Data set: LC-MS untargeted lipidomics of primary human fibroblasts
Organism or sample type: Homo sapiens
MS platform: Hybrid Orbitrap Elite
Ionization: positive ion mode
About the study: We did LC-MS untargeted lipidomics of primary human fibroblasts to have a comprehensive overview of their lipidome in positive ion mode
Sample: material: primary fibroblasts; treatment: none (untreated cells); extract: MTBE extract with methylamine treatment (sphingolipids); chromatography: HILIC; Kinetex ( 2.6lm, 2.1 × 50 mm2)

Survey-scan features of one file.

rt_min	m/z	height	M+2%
4.54	255.159	9.5e3	-
4.54	486.378	9.1e3	-
4.54	376.060	8.1e3	-
4.54	400.306	7.9e3	-
4.54	458.347	7.4e3	-
4.54	498.379	6.9e3	-
4.54	346.032	6.8e3	-
4.54	372.311	6.6e3	-
4.54	409.888	6.6e3	-
4.54	500.358	6.1e3	-
4.54	267.196	5.8e3	-
4.54	277.143	5.7e3	-
4.54	364.890	5.3e3	-
4.54	249.170	5.1e3	-
4.54	268.176	5.1e3	-
4.54	570.400	4.5e3	-
4.54	308.243	3.0e3	-
4.56	332.139	1.8e4	-
4.56	422.290	1.2e4	-
4.56	456.368	1.0e4	-
4.56	319.267	6.5e3	-
4.56	468.389	6.3e3	-
4.56	322.259	6.3e3	-
4.56	512.394	6.2e3	-
4.56	472.363	6.2e3	-
4.56	400.342	6.0e3	-
4.56	430.389	4.2e3	-
4.56	299.222	3.7e3	-
4.57	317.171	1.1e4	-
4.57	318.279	7.6e3	-
4.57	430.352	7.3e3	-
4.57	338.254	6.5e3	-
4.57	360.170	6.2e3	-
4.57	330.264	5.9e3	-
4.57	374.290	5.9e3	-
4.57	279.090	3.8e3	-
4.59	386.326	6.9e3	-
4.59	314.269	4.9e3	-
4.59	231.159	4.1e3	-
4.59	537.165	4.0e3	-
